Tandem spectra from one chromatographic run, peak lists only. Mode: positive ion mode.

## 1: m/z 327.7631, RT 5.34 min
Mz <- c(100.111, 114.090, 142.086, 185.165, 202.191, 210.149, 213.160, 227.176, 283.718, 326.244)
RelativeIntensity <- c(100, 36, 33, 17, 35, 18, 22, 60, 19, 33)

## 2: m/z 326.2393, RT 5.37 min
Mz <- c(100.111, 114.090, 128.106, 142.086, 150.129, 185.165, 196.133, 210.149, 213.160, 326.244)
RelativeIntensity <- c(100, 75, 16, 25, 14, 20, 12, 12, 15, 17)

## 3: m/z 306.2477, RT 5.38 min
Mz <- c(100.111, 101.114, 114.091, 128.106, 142.086, 156.101, 191.119, 227.176, 241.200, 258.229)
RelativeIntensity <- c(100, 6, 12, 33, 7, 15, 4, 4, 4, 19)

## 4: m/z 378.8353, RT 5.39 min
Mz <- c(100.111, 114.091, 129.102, 133.085, 142.086, 144.077, 156.101, 166.090, 185.164, 376.937)
RelativeIntensity <- c(42, 42, 78, 100, 59, 58, 34, 37, 28, 39)

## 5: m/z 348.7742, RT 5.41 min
Mz <- c(100.111, 114.090, 128.106, 142.086, 156.102, 185.165, 213.160, 244.213, 326.244, 340.260)
RelativeIntensity <- c(46, 100, 82, 99, 66, 36, 48, 53, 25, 26)

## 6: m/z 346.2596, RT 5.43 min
Mz <- c(100.111, 114.090, 128.106, 142.086, 156.101, 185.165, 213.160, 244.213, 326.244, 340.259)
RelativeIntensity <- c(46, 100, 69, 98, 58, 30, 38, 46, 20, 28)

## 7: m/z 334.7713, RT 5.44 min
Mz <- c(100.111, 114.091, 128.106, 142.086, 156.102, 157.137, 202.191, 227.175, 234.183, 290.725)
RelativeIntensity <- c(100, 14, 16, 13, 13, 12, 23, 11, 25, 11)

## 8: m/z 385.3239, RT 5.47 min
Mz <- c(100.111, 102.066, 114.090, 124.080, 128.106, 129.102, 133.086, 142.086, 156.102, 244.213)
RelativeIntensity <- c(48, 41, 100, 23, 45, 39, 47, 60, 29, 19)

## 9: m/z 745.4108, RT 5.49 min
Mz <- c(129.102, 532.902, 556.397, 564.898, 565.401, 565.902, 571.910, 741.389, 742.390, 745.416)
RelativeIntensity <- c(36, 19, 22, 69, 49, 20, 31, 31, 16, 100)

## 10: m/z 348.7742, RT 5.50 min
Mz <- c(100.111, 114.090, 128.106, 142.086, 156.102, 185.165, 213.160, 227.177, 244.213, 340.260)
RelativeIntensity <- c(90, 93, 47, 100, 39, 25, 23, 29, 42, 41)

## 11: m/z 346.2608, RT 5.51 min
Mz <- c(100.111, 114.090, 128.106, 142.086, 156.101, 185.165, 213.160, 227.176, 244.213, 340.259)
RelativeIntensity <- c(90, 92, 49, 100, 38, 25, 22, 30, 40, 39)

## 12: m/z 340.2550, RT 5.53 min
Mz <- c(100.111, 112.086, 114.090, 121.075, 128.107, 142.085, 149.071, 156.102, 177.066, 195.077)
RelativeIntensity <- c(39, 13, 100, 16, 27, 40, 20, 14, 41, 15)

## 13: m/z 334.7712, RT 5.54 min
Mz <- c(100.111, 114.091, 128.106, 142.085, 157.137, 202.191, 210.149, 227.176, 234.184, 290.726)
RelativeIntensity <- c(100, 16, 12, 15, 10, 14, 13, 26, 18, 12)

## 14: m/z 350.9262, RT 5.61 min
Mz <- c(100.111, 114.090, 128.106, 142.086, 156.101, 213.160, 244.213, 326.244, 340.260, 348.778)
RelativeIntensity <- c(94, 62, 56, 100, 73, 42, 38, 41, 47, 87)

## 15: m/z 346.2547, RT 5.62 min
Mz <- c(100.111, 114.090, 128.106, 142.086, 156.101, 185.165, 213.160, 227.176, 326.244, 340.259)
RelativeIntensity <- c(68, 57, 32, 100, 46, 39, 45, 38, 51, 50)

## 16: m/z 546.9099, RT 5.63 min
Mz <- c(129.102, 133.086, 257.197, 310.274, 364.947, 365.281, 378.284, 537.910, 538.408, 546.916)
RelativeIntensity <- c(7, 2, 3, 3, 3, 2, 4, 4, 4, 100)

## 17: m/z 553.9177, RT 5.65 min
Mz <- c(129.101, 133.085, 355.786, 356.290, 364.946, 365.281, 378.283, 378.784, 546.914, 553.924)
RelativeIntensity <- c(19, 14, 21, 14, 100, 59, 16, 10, 15, 73)

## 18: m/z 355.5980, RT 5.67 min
Mz <- c(100.111, 114.090, 128.106, 142.086, 156.101, 185.165, 199.180, 227.176, 244.213, 340.259)
RelativeIntensity <- c(100, 24, 39, 41, 55, 18, 23, 31, 32, 46)

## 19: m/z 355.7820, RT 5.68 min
Mz <- c(100.111, 114.090, 128.106, 142.086, 156.101, 199.180, 227.176, 244.213, 340.259, 354.275)
RelativeIntensity <- c(100, 45, 67, 48, 59, 17, 23, 31, 21, 21)

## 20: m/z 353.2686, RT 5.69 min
Mz <- c(100.111, 114.090, 128.106, 142.086, 156.101, 185.165, 199.180, 227.176, 244.213, 340.259)
RelativeIntensity <- c(100, 50, 72, 51, 62, 13, 17, 23, 28, 21)

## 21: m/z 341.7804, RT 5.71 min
Mz <- c(100.111, 128.106, 156.101, 216.207, 224.165, 227.175, 234.183, 241.191, 297.733, 340.259)
RelativeIntensity <- c(100, 10, 9, 11, 7, 6, 13, 6, 8, 17)

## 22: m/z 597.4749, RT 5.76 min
Mz <- c(129.101, 133.085, 173.128, 196.133, 201.123, 213.160, 245.186, 314.207, 326.244, 439.326)
RelativeIntensity <- c(26, 24, 81, 30, 45, 34, 100, 19, 71, 29)

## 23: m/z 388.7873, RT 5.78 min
Mz <- c(112.086, 114.090, 142.086, 196.133, 213.160, 220.168, 225.171, 276.710, 326.244, 333.252)
RelativeIntensity <- c(31, 52, 100, 18, 24, 32, 25, 37, 59, 25)

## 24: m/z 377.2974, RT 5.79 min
Mz <- c(114.090, 142.086, 196.133, 202.191, 213.160, 220.168, 276.710, 277.211, 326.244, 333.252)
RelativeIntensity <- c(22, 39, 26, 40, 20, 82, 100, 31, 87, 55)

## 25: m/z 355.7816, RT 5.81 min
Mz <- c(100.111, 114.090, 128.106, 142.086, 156.101, 185.165, 227.176, 258.229, 340.260, 355.786)
RelativeIntensity <- c(100, 46, 53, 50, 46, 20, 20, 29, 28, 16)

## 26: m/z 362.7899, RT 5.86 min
Mz <- c(100.111, 114.091, 128.106, 142.086, 156.102, 199.181, 227.176, 244.213, 354.275, 362.795)
RelativeIntensity <- c(100, 12, 52, 13, 45, 14, 12, 16, 18, 11)

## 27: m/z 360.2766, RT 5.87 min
Mz <- c(100.111, 114.091, 128.106, 142.086, 156.102, 199.181, 227.176, 241.191, 244.213, 354.275)
RelativeIntensity <- c(100, 13, 55, 13, 46, 14, 12, 11, 14, 18)

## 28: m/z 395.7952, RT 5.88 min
Mz <- c(100.111, 112.086, 114.091, 142.086, 156.102, 225.171, 227.176, 283.718, 326.244, 340.260)
RelativeIntensity <- c(84, 49, 47, 100, 35, 35, 46, 55, 47, 87)

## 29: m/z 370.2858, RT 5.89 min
Mz <- c(129.102, 257.197, 294.893, 295.227, 312.290, 358.945, 364.287, 364.954, 365.287, 370.290)
RelativeIntensity <- c(14, 5, 6, 3, 2, 3, 23, 7, 2, 100)

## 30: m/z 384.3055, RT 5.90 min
Mz <- c(100.111, 142.086, 202.191, 220.168, 227.176, 283.718, 284.219, 326.244, 340.260, 340.761)
RelativeIntensity <- c(63, 29, 45, 32, 59, 90, 31, 35, 100, 23)

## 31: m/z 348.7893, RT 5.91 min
Mz <- c(100.111, 101.114, 128.106, 156.102, 164.146, 216.207, 224.165, 227.176, 241.191, 304.741)
RelativeIntensity <- c(100, 5, 9, 8, 6, 11, 11, 5, 15, 6)

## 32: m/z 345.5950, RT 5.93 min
Mz <- c(100.111, 101.114, 128.106, 156.101, 164.145, 216.207, 224.165, 241.191, 304.741, 305.243)
RelativeIntensity <- c(100, 8, 7, 10, 7, 26, 12, 32, 27, 12)

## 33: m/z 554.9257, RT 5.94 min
Mz <- c(129.101, 133.086, 257.198, 312.289, 365.955, 385.293, 547.924, 548.422, 551.304, 554.931)
RelativeIntensity <- c(10, 2, 2, 2, 2, 4, 2, 2, 5, 100)

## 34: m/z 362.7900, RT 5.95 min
Mz <- c(100.111, 114.091, 128.106, 142.086, 156.102, 199.181, 227.176, 258.229, 354.275, 362.795)
RelativeIntensity <- c(100, 19, 68, 19, 59, 15, 17, 28, 19, 17)

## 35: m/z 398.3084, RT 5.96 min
Mz <- c(114.090, 142.086, 185.165, 213.160, 244.213, 255.170, 326.244, 327.247, 340.260, 357.297)
RelativeIntensity <- c(63, 100, 30, 35, 11, 17, 64, 11, 14, 19)

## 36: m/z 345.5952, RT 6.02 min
Mz <- c(100.111, 101.114, 128.106, 156.101, 164.146, 216.207, 224.164, 241.191, 304.742, 305.242)
RelativeIntensity <- c(100, 8, 9, 16, 8, 21, 11, 35, 28, 11)

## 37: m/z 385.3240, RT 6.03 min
Mz <- c(100.111, 114.090, 142.086, 150.129, 196.133, 213.160, 220.168, 227.176, 326.244, 340.260)
RelativeIntensity <- c(100, 98, 63, 34, 44, 29, 37, 53, 79, 34)

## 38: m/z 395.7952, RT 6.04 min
Mz <- c(100.111, 112.086, 114.090, 142.086, 213.160, 220.168, 227.176, 276.710, 326.244, 340.260)
RelativeIntensity <- c(22, 32, 49, 100, 24, 22, 23, 30, 63, 46)

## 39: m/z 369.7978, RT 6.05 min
Mz <- c(100.111, 101.114, 114.091, 128.106, 156.102, 213.196, 241.191, 244.213, 368.291, 369.802)
RelativeIntensity <- c(100, 6, 3, 30, 24, 5, 8, 6, 9, 5)

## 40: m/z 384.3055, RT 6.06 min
Mz <- c(100.111, 142.086, 196.133, 216.207, 220.168, 276.710, 277.211, 326.244, 340.260, 340.761)
RelativeIntensity <- c(54, 41, 27, 42, 87, 100, 33, 92, 75, 25)

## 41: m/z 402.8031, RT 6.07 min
Mz <- c(100.111, 114.090, 128.106, 142.086, 156.101, 185.165, 213.160, 227.176, 326.244, 340.259)
RelativeIntensity <- c(100, 44, 28, 72, 38, 23, 28, 22, 29, 36)

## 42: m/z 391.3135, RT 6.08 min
Mz <- c(100.111, 142.086, 202.191, 227.175, 234.183, 290.725, 291.227, 326.244, 340.260, 347.267)
RelativeIntensity <- c(100, 18, 31, 35, 21, 58, 20, 30, 31, 39)

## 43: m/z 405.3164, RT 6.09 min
Mz <- c(100.111, 114.090, 128.106, 142.086, 156.102, 185.165, 213.160, 227.176, 326.244, 340.260)
RelativeIntensity <- c(100, 52, 32, 85, 42, 33, 35, 16, 44, 42)

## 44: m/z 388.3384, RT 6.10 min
Mz <- c(100.111, 202.191, 227.176, 234.183, 290.726, 291.227, 326.244, 340.259, 347.268, 347.769)
RelativeIntensity <- c(100, 33, 31, 26, 58, 23, 30, 32, 38, 19)

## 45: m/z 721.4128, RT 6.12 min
Mz <- c(95.048, 117.090, 131.068, 133.086, 177.113, 265.164, 335.753, 340.259, 369.797, 434.833)
RelativeIntensity <- c(14, 13, 12, 100, 43, 12, 16, 18, 14, 39)

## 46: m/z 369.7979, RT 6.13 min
Mz <- c(100.111, 101.114, 128.106, 156.101, 199.180, 227.175, 241.193, 258.229, 354.275, 369.802)
RelativeIntensity <- c(100, 6, 60, 53, 16, 11, 9, 24, 18, 14)

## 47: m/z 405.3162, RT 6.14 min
Mz <- c(100.111, 114.091, 128.106, 142.086, 156.102, 185.165, 213.160, 227.176, 326.244, 340.260)
RelativeIntensity <- c(100, 56, 36, 100, 48, 37, 39, 22, 57, 45)

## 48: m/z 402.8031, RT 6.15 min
Mz <- c(100.111, 114.091, 128.106, 142.086, 156.102, 185.165, 213.160, 227.176, 326.244, 340.260)
RelativeIntensity <- c(100, 58, 35, 100, 48, 35, 40, 24, 58, 47)

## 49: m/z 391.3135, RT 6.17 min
Mz <- c(100.111, 142.086, 216.207, 220.168, 227.175, 283.718, 290.725, 326.244, 340.260, 347.267)
RelativeIntensity <- c(100, 26, 27, 25, 51, 60, 31, 28, 37, 56)

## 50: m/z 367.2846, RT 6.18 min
Mz <- c(100.111, 101.114, 128.106, 141.113, 156.101, 199.180, 227.175, 241.194, 258.229, 354.275)
RelativeIntensity <- c(100, 6, 40, 4, 36, 10, 9, 6, 17, 13)

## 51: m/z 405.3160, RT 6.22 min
Mz <- c(100.111, 114.090, 142.086, 156.101, 185.165, 199.180, 213.160, 227.176, 326.244, 340.259)
RelativeIntensity <- c(31, 62, 100, 23, 20, 18, 23, 28, 42, 51)

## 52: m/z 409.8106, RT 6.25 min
Mz <- c(100.111, 114.091, 128.106, 142.086, 156.102, 185.165, 213.160, 227.176, 340.260, 354.275)
RelativeIntensity <- c(100, 23, 23, 38, 31, 14, 14, 11, 34, 15)

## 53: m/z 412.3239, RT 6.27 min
Mz <- c(100.111, 114.090, 128.106, 142.086, 156.102, 185.165, 213.160, 340.259, 354.275, 412.328)
RelativeIntensity <- c(100, 16, 23, 27, 30, 12, 11, 35, 13, 11)

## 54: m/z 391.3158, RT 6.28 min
Mz <- c(100.111, 142.086, 210.149, 216.207, 227.175, 283.717, 284.219, 326.244, 347.268, 347.769)
RelativeIntensity <- c(100, 23, 24, 35, 65, 84, 27, 63, 50, 22)

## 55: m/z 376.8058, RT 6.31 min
Mz <- c(100.111, 101.114, 128.106, 156.101, 213.196, 241.192, 258.229, 368.291, 376.810)
RelativeIntensity <- c(100, 6, 22, 20, 6, 8, 8, 9, 8)

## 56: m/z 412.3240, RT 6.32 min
Mz <- c(100.111, 114.090, 128.106, 142.086, 156.101, 185.165, 213.160, 326.244, 340.259, 412.328)
RelativeIntensity <- c(100, 25, 50, 41, 61, 27, 28, 29, 39, 19)

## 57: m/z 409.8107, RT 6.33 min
Mz <- c(100.111, 114.090, 128.106, 142.086, 156.101, 185.165, 213.160, 326.244, 340.259, 371.313)
RelativeIntensity <- c(100, 33, 59, 51, 76, 33, 35, 45, 44, 18)

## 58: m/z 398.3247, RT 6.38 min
Mz <- c(100.111, 216.207, 227.175, 234.183, 290.725, 297.733, 326.244, 340.260, 354.275, 354.777)
RelativeIntensity <- c(100, 17, 22, 17, 33, 19, 18, 21, 44, 14)

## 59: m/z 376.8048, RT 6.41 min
Mz <- c(100.111, 101.114, 128.106, 156.101, 213.196, 241.192, 258.229, 368.291, 376.810)
RelativeIntensity <- c(100, 6, 23, 22, 6, 8, 8, 9, 9)

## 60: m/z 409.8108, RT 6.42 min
Mz <- c(100.111, 114.090, 128.106, 142.086, 156.101, 185.165, 213.160, 326.244, 340.259, 354.275)
RelativeIntensity <- c(100, 52, 42, 88, 57, 30, 34, 50, 50, 28)

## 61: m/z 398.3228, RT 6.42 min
Mz <- c(100.111, 216.207, 227.176, 234.183, 290.725, 291.227, 326.244, 340.260, 354.275, 354.777)
RelativeIntensity <- c(100, 27, 23, 24, 55, 19, 17, 28, 43, 15)

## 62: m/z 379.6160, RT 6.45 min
Mz <- c(100.111, 101.114, 128.107, 156.102, 213.196, 241.192, 258.229, 368.291, 376.810, 377.311)
RelativeIntensity <- c(100, 7, 13, 18, 7, 10, 7, 14, 39, 25)

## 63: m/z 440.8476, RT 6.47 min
Mz <- c(100.111, 142.086, 202.191, 220.168, 276.710, 283.718, 326.244, 340.260, 340.761, 396.802)
RelativeIntensity <- c(33, 31, 31, 30, 32, 43, 37, 100, 30, 55)

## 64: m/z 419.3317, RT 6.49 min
Mz <- c(100.111, 128.106, 142.086, 156.101, 185.165, 213.160, 340.259, 354.275, 371.313, 419.336)
RelativeIntensity <- c(100, 33, 9, 43, 11, 10, 32, 11, 10, 13)

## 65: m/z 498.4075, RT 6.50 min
Mz <- c(100.112, 102.067, 114.091, 124.080, 128.106, 129.102, 133.086, 142.086, 156.101, 166.091)
RelativeIntensity <- c(57, 30, 34, 26, 60, 100, 60, 46, 41, 28)

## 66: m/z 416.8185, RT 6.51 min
Mz <- c(100.111, 114.090, 128.106, 142.086, 156.101, 213.160, 227.176, 340.260, 354.275, 371.313)
RelativeIntensity <- c(100, 11, 31, 15, 41, 9, 10, 26, 18, 10)

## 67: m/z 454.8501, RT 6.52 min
Mz <- c(100.111, 114.090, 142.086, 185.165, 213.159, 227.176, 255.170, 326.244, 327.247, 340.260)
RelativeIntensity <- c(33, 35, 89, 25, 36, 21, 15, 100, 17, 53)

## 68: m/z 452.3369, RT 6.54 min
Mz <- c(100.111, 114.090, 142.086, 185.165, 213.160, 227.176, 326.244, 327.247, 340.260, 396.802)
RelativeIntensity <- c(25, 30, 66, 27, 37, 18, 100, 71, 39, 14)

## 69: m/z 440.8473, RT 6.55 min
Mz <- c(100.111, 142.086, 216.207, 276.710, 283.718, 326.244, 333.252, 340.260, 396.803, 397.303)
RelativeIntensity <- c(79, 60, 42, 81, 41, 84, 82, 100, 86, 43)

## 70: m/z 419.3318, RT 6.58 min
Mz <- c(100.111, 114.090, 128.106, 142.086, 156.101, 199.180, 227.176, 340.259, 354.275, 419.336)
RelativeIntensity <- c(100, 16, 32, 26, 43, 14, 15, 38, 20, 16)

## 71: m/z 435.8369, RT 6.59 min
Mz <- c(100.111, 118.068, 128.106, 129.102, 142.086, 156.101, 340.260, 426.837, 427.337, 435.841)
RelativeIntensity <- c(24, 9, 8, 28, 7, 11, 8, 14, 9, 100)

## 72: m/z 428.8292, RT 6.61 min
Mz <- c(100.111, 128.106, 129.102, 156.101, 227.176, 243.182, 275.208, 354.275, 419.829, 428.834)
RelativeIntensity <- c(100, 21, 19, 25, 9, 8, 10, 15, 9, 56)

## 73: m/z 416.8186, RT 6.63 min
Mz <- c(100.111, 114.091, 128.106, 142.086, 156.101, 185.165, 213.160, 227.175, 326.244, 340.259)
RelativeIntensity <- c(100, 25, 66, 38, 89, 27, 29, 18, 37, 52)

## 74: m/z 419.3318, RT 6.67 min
Mz <- c(100.111, 114.090, 128.106, 142.086, 156.102, 227.175, 326.244, 340.259, 354.275, 419.336)
RelativeIntensity <- c(100, 36, 58, 57, 80, 28, 41, 57, 28, 32)

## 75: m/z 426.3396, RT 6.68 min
Mz <- c(100.111, 101.114, 128.106, 156.102, 199.181, 227.176, 241.191, 354.275, 368.291, 426.344)
RelativeIntensity <- c(100, 6, 17, 24, 7, 9, 6, 18, 8, 9)

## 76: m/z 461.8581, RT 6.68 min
Mz <- c(100.111, 114.090, 142.086, 156.102, 185.165, 213.160, 227.175, 326.244, 327.247, 340.260)
RelativeIntensity <- c(58, 38, 87, 19, 27, 38, 21, 100, 17, 73)

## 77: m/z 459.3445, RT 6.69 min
Mz <- c(100.111, 114.090, 142.086, 156.102, 185.165, 213.160, 227.175, 326.244, 340.260, 354.275)
RelativeIntensity <- c(58, 41, 89, 18, 27, 37, 24, 100, 78, 17)

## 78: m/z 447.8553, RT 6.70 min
Mz <- c(100.111, 114.090, 142.086, 213.160, 216.207, 227.176, 283.717, 326.244, 340.260, 403.810)
RelativeIntensity <- c(30, 49, 91, 100, 19, 21, 34, 32, 65, 36)

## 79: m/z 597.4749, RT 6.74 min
Mz <- c(100.111, 102.067, 111.072, 124.080, 133.085, 144.076, 146.093, 155.099, 177.112, 188.103)
RelativeIntensity <- c(14, 54, 9, 38, 100, 23, 14, 21, 33, 9)

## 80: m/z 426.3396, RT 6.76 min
Mz <- c(100.111, 128.106, 156.101, 185.165, 199.180, 227.175, 283.202, 340.259, 354.275, 426.344)
RelativeIntensity <- c(100, 36, 48, 8, 9, 10, 8, 23, 22, 14)

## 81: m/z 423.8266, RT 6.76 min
Mz <- c(100.111, 128.106, 156.101, 185.165, 213.160, 227.175, 283.202, 340.259, 354.275, 385.328)
RelativeIntensity <- c(100, 38, 49, 10, 9, 10, 9, 25, 19, 8)

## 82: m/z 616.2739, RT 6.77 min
Mz <- c(251.139, 253.118, 285.123, 302.150, 303.153, 315.137, 552.281, 553.284, 588.284, 616.279)
RelativeIntensity <- c(13, 9, 16, 49, 8, 31, 37, 10, 9, 100)

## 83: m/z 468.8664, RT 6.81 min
Mz <- c(100.111, 114.091, 128.106, 142.086, 156.101, 185.165, 213.160, 326.244, 340.259, 354.275)
RelativeIntensity <- c(100, 29, 20, 55, 37, 22, 31, 53, 80, 27)

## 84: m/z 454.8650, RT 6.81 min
Mz <- c(100.111, 202.192, 227.176, 283.717, 290.726, 340.260, 347.268, 354.275, 410.818, 411.319)
RelativeIntensity <- c(100, 26, 43, 41, 49, 46, 54, 89, 72, 31)

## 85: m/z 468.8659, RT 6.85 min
Mz <- c(100.111, 114.090, 142.086, 156.101, 185.165, 213.160, 227.175, 326.244, 340.259, 354.275)
RelativeIntensity <- c(100, 34, 75, 36, 25, 35, 23, 77, 92, 30)

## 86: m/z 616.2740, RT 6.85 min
Mz <- c(138.054, 159.092, 223.144, 251.139, 253.118, 285.124, 302.150, 315.138, 552.282, 616.280)
RelativeIntensity <- c(77, 53, 57, 58, 59, 100, 100, 40, 37, 34)

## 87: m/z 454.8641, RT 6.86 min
Mz <- c(100.111, 216.207, 227.176, 283.718, 290.725, 340.259, 347.268, 347.769, 354.275, 410.817)
RelativeIntensity <- c(84, 41, 43, 35, 49, 41, 100, 36, 47, 73)

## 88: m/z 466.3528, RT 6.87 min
Mz <- c(100.111, 114.090, 142.086, 156.101, 185.165, 213.160, 227.175, 326.244, 340.259, 354.275)
RelativeIntensity <- c(100, 39, 85, 31, 27, 39, 25, 80, 95, 29)

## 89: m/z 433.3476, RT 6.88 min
Mz <- c(100.111, 101.114, 128.106, 156.101, 227.176, 241.191, 283.202, 354.275, 368.291, 433.352)
RelativeIntensity <- c(100, 6, 21, 27, 4, 5, 4, 8, 12, 8)

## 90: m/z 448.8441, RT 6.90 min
Mz <- c(100.111, 129.102, 142.086, 156.102, 246.134, 283.717, 340.259, 354.273, 409.349, 448.849)
RelativeIntensity <- c(100, 58, 40, 61, 97, 41, 61, 37, 47, 60)

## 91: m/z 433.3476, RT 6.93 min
Mz <- c(100.111, 101.114, 128.106, 156.101, 199.180, 227.175, 283.202, 354.275, 385.329, 433.352)
RelativeIntensity <- c(100, 6, 18, 25, 8, 10, 5, 21, 5, 13)

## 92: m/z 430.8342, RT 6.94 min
Mz <- c(100.111, 101.114, 128.106, 156.101, 199.180, 227.175, 283.202, 354.275, 368.291, 385.328)
RelativeIntensity <- c(100, 7, 19, 26, 7, 9, 5, 20, 4, 6)

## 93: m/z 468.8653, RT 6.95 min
Mz <- c(100.111, 114.090, 142.086, 156.101, 185.165, 213.160, 227.175, 326.244, 340.259, 354.275)
RelativeIntensity <- c(100, 35, 76, 32, 28, 37, 23, 87, 97, 28)

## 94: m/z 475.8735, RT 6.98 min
Mz <- c(100.111, 128.106, 142.086, 156.101, 185.165, 213.160, 326.244, 340.259, 341.263, 354.275)
RelativeIntensity <- c(100, 24, 23, 41, 14, 18, 21, 60, 12, 25)

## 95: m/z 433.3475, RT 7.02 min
Mz <- c(100.111, 128.106, 156.101, 199.180, 227.175, 283.202, 354.275, 355.278, 385.328, 433.352)
RelativeIntensity <- c(100, 44, 58, 21, 17, 12, 55, 11, 14, 19)

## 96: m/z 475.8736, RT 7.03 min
Mz <- c(100.111, 114.091, 128.106, 142.086, 156.101, 213.160, 227.175, 326.244, 340.259, 354.275)
RelativeIntensity <- c(100, 17, 19, 38, 35, 17, 17, 18, 72, 36)

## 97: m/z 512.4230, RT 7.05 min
Mz <- c(100.111, 114.091, 128.106, 129.102, 142.086, 156.101, 185.165, 213.160, 326.244, 340.260)
RelativeIntensity <- c(100, 67, 36, 26, 74, 37, 18, 34, 44, 31)

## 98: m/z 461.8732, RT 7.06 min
Mz <- c(100.111, 216.207, 227.176, 290.725, 297.733, 340.260, 354.275, 354.777, 417.825, 418.327)
RelativeIntensity <- c(82, 37, 32, 43, 24, 30, 100, 35, 58, 26)

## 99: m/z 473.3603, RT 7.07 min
Mz <- c(100.111, 114.090, 128.106, 142.086, 156.101, 213.160, 227.176, 326.244, 340.260, 354.275)
RelativeIntensity <- c(100, 22, 18, 46, 33, 19, 16, 29, 75, 35)

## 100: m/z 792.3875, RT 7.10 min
Mz <- c(100.110, 124.080, 133.085, 144.075, 159.092, 166.090, 177.112, 371.793, 413.181, 512.248)
RelativeIntensity <- c(36, 28, 100, 60, 48, 44, 63, 26, 36, 38)

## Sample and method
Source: Photorhabdus or Xenorhabdus
Acquired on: impact
Preparation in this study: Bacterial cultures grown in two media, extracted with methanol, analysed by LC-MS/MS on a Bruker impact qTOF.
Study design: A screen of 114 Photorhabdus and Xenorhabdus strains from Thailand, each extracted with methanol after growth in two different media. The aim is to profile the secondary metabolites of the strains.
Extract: methanol
Method: Bruker impact qTOF LC-MS/MS
Material: bacterial culture extract
Study: PhotoXeno Thai screen
